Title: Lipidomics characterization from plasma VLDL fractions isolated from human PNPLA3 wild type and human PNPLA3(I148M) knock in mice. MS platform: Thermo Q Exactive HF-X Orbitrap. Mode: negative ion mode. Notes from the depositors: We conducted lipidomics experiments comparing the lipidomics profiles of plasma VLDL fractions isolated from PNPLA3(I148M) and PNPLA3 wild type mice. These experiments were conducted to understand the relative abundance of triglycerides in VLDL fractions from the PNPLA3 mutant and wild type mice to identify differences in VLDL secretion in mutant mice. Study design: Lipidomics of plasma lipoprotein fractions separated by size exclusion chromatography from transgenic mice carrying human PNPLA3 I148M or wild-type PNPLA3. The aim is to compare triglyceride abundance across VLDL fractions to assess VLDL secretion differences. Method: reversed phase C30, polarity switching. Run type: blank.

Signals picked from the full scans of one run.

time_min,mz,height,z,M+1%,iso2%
19.58,588.8357,1.2e5,-,-,-
19.58,639.6223,1.1e5,-,-,-
19.60,301.1152,1.6e5,-,-,-
19.60,1467.9738,1.2e5,-,-,-
19.60,301.5254,1.2e5,-,-,-
19.60,280.9670,1.0e5,-,-,-
19.61,1567.9672,1.8e5,-,-,-
19.61,1667.9623,1.7e5,-,-,-
19.61,609.5428,1.4e5,-,-,-
19.61,653.6372,1.4e5,-,-,-
19.61,748.7639,9.3e4,-,-,-
19.63,610.5670,2.2e5,-,-,-
19.63,308.9966,1.1e5,-,-,-
19.63,653.5803,9.8e4,-,-,-
19.64,362.8758,1.2e5,-,-,-
19.64,317.0826,1.2e5,-,-,-
19.64,694.9584,1.2e5,-,-,-
19.64,776.7958,1.2e5,-,-,-
19.64,483.4056,9.0e4,-,-,-
19.64,427.1063,8.3e4,-,-,-
19.66,457.1670,1.2e5,-,-,-
19.66,863.8444,1.1e5,-,-,-
19.66,595.5943,1.1e5,-,-,-
19.66,720.7342,1.0e5,-,-,-
19.67,668.5988,1.1e5,-,-,-
19.67,623.5631,1.1e5,-,-,-
19.67,374.9074,1.0e5,-,-,-
19.67,625.5493,1.0e5,-,-,-
19.68,372.1272,1.3e5,-,-,-
19.68,249.4392,1.1e5,-,-,-
19.70,249.2198,1.7e5,-,-,-
19.70,803.8242,1.6e5,-,-,-
19.70,228.9054,1.3e5,-,-,-
19.70,808.7843,1.3e5,-,-,-
19.70,236.9300,1.2e5,-,-,-
19.70,744.9551,1.2e5,-,-,-
19.70,294.1794,1.1e5,-,-,-
19.70,204.9401,8.8e4,-,-,-
19.71,558.5030,2.5e5,-,-,-
19.71,753.7237,1.4e5,-,-,-
19.71,527.4919,1.2e5,-,-,-
19.71,591.4985,1.0e5,-,-,-
19.73,586.9032,1.3e5,-,-,-
19.73,248.7760,1.3e5,-,-,-
19.73,266.9102,1.2e5,-,-,-
19.73,765.7333,1.0e5,-,-,-
19.74,1633.9471,1.7e5,-,-,-
19.74,273.1205,1.3e5,-,-,-
19.74,460.8922,1.2e5,-,-,-
19.74,248.8271,1.2e5,-,-,-
19.74,204.9699,1.2e5,-,-,-
19.74,230.0416,1.1e5,-,-,-
19.76,504.8772,1.6e5,-,-,-
19.76,817.8402,1.4e5,-,-,-
19.76,229.0502,1.3e5,-,-,-
19.76,679.6293,1.1e5,-,-,-
19.76,498.4622,1.0e5,-,-,-
19.77,677.6216,2.2e5,-,-,-
19.77,605.5889,1.7e5,-,-,-
19.77,511.4984,1.6e5,-,-,-
19.77,202.9178,1.2e5,-,-,-
19.77,245.9889,1.1e5,-,-,-
19.77,362.8761,1.1e5,-,-,-
19.77,593.4589,1.0e5,-,-,-
19.79,399.9600,1.3e5,-,-,-
19.79,250.9808,1.3e5,-,-,-
19.79,707.6605,1.1e5,-,-,-
19.79,401.3265,1.1e5,-,-,-
19.79,467.9482,9.1e4,-,-,-
19.80,702.5883,1.6e5,-,-,-
19.80,556.8713,1.5e5,-,-,-
19.80,582.5151,1.4e5,-,-,-
19.80,346.8723,1.3e5,-,-,-
19.80,306.9193,1.2e5,-,-,-
19.80,544.9672,1.1e5,-,-,-
19.80,532.9319,1.0e5,-,-,-
19.82,1833.9375,1.4e5,-,-,-
19.82,208.0725,1.2e5,-,-,-
19.83,666.6514,2.0e5,-,-,-
19.83,494.8532,1.4e5,-,-,-
19.83,230.0975,1.3e5,-,-,-
19.83,584.9067,1.1e5,-,-,-
19.83,300.0813,1.1e5,-,-,-
19.85,525.5161,2.2e5,-,-,-
19.85,249.2196,2.0e5,-,-,-
19.85,221.1543,1.5e5,-,-,-
19.85,1029.8735,1.4e5,-,-,-
19.85,574.8847,1.1e5,-,-,-
19.85,264.9345,1.1e5,-,-,-
19.86,414.1249,1.7e5,-,-,-
19.86,236.9299,1.2e5,-,-,-
19.86,606.8490,1.1e5,-,-,-
19.86,831.8542,1.0e5,-,-,-
19.87,549.5264,2.5e5,-,-,-
19.87,221.9994,1.7e5,-,-,-
19.87,231.1101,1.5e5,-,-,-
19.87,1012.8747,1.3e5,-,-,-
19.87,542.8549,1.1e5,-,-,-
19.89,709.6733,2.2e5,-,-,-
19.89,757.6475,1.4e5,-,-,-
19.90,627.5836,1.7e5,-,-,-
19.90,486.9521,1.4e5,-,-,-
19.90,239.1293,1.3e5,-,-,-
19.90,656.9479,1.0e5,-,-,-
19.90,655.6164,9.5e4,-,-,-
19.92,653.5794,1.5e5,-,-,-
19.92,790.8116,1.4e5,-,-,-
19.92,1305.9522,1.2e5,-,-,-
19.92,301.5249,1.1e5,-,-,-
19.93,619.6047,1.3e5,-,-,-
19.93,710.6768,1.1e5,-,-,-
19.93,314.9528,1.0e5,-,-,-
19.95,470.9133,1.5e5,-,-,-
19.95,342.0534,1.5e5,-,-,-
19.95,663.5565,1.0e5,-,-,-
19.95,625.5498,9.4e4,-,-,-
19.96,610.5674,2.3e5,-,-,-
19.96,734.7493,1.3e5,-,-,-
19.96,480.9607,1.3e5,-,-,-
19.96,247.7954,1.3e5,-,-,-
19.96,300.9758,1.1e5,-,-,-
19.98,218.0780,1.5e5,-,-,-
19.98,527.4915,1.3e5,-,-,-
19.98,1012.8763,1.3e5,-,-,-
19.98,715.6155,1.1e5,-,-,-
19.99,446.9064,1.4e5,-,-,-
19.99,621.4898,1.2e5,-,-,-
20.01,232.9317,2.0e5,-,-,-
20.01,313.0466,1.4e5,-,-,-
20.01,245.9889,1.4e5,-,-,-
20.01,763.6061,1.2e5,-,-,-
20.02,249.2127,1.7e5,-,-,-
20.02,591.5733,1.3e5,-,-,-
20.02,294.1794,1.2e5,-,-,-
20.04,1467.9729,1.5e5,-,-,-
20.05,358.0860,2.0e5,-,-,-
20.05,808.7840,1.8e5,-,-,-
20.05,1733.9450,1.8e5,-,-,-
20.05,238.9318,1.7e5,-,-,-
20.05,303.9144,1.6e5,-,-,-
20.05,467.9483,1.5e5,-,-,-
20.05,639.6238,1.4e5,-,-,-
20.05,1533.9592,1.3e5,-,-,-
20.05,250.1597,1.2e5,-,-,-
20.05,584.9065,1.1e5,-,-,-
20.05,536.9290,1.1e5,-,-,-
20.06,483.4247,1.7e5,-,-,-
20.06,1767.9552,1.7e5,-,-,-
20.06,702.5886,1.6e5,-,-,-
20.06,588.8358,1.6e5,-,-,-
20.06,278.1109,1.5e5,-,-,-
20.06,639.5623,1.3e5,-,-,-
20.06,655.6159,1.3e5,-,-,-
20.06,818.8443,1.3e5,-,-,-
20.06,399.9600,1.2e5,-,-,-
20.08,744.9549,1.2e5,-,-,-
20.08,295.0361,1.0e5,-,-,-
20.08,301.5279,9.9e4,-,-,-
20.09,597.5739,2.8e5,-,-,-
20.09,325.1845,1.9e5,-,-,-
20.09,290.1194,1.5e5,-,-,-
20.09,229.0507,1.5e5,-,-,-
20.09,315.0820,1.4e5,-,-,-
20.09,609.5427,1.3e5,-,-,-
20.09,249.1498,1.2e5,-,-,-
20.09,582.5151,9.1e4,-,-,-
20.11,248.8296,1.6e5,-,-,-
20.11,1667.9608,1.5e5,-,-,-
20.11,372.1270,1.5e5,-,-,-
20.11,681.6695,1.5e5,-,-,-
20.11,891.8767,1.4e5,-,-,-
20.11,346.9974,1.1e5,-,-,-
20.12,508.8689,1.5e5,-,-,-
20.12,642.5981,1.4e5,-,-,-
20.12,317.0970,1.3e5,-,-,-
20.12,204.9700,1.2e5,-,-,-
20.14,641.4602,1.4e5,-,-,-
20.14,694.9586,1.4e5,-,-,-
20.14,241.0948,1.3e5,-,-,-
20.14,623.5610,1.1e5,-,-,-
20.14,300.0816,8.6e4,-,-,-
20.15,471.9431,1.6e5,-,-,-
20.15,656.8865,1.4e5,-,-,-
20.15,765.7346,1.3e5,-,-,-
20.15,300.9760,1.3e5,-,-,-
20.15,1966.9367,1.3e5,-,-,-
20.15,344.0910,1.3e5,-,-,-
20.17,250.9808,1.1e5,-,-,-
20.18,515.4571,2.1e5,-,-,-
20.18,218.0781,1.5e5,-,-,-
20.18,766.7384,1.2e5,-,-,-
20.18,753.5840,1.1e5,-,-,-
20.18,670.4958,1.1e5,-,-,-
20.18,763.6056,1.1e5,-,-,-
20.18,864.8481,9.2e4,-,-,-
20.19,753.7246,1.9e5,-,-,-
20.19,426.9853,1.4e5,-,-,-
20.19,781.6153,1.3e5,-,-,-
20.19,228.9939,1.2e5,-,-,-
20.19,460.8917,1.2e5,-,-,-
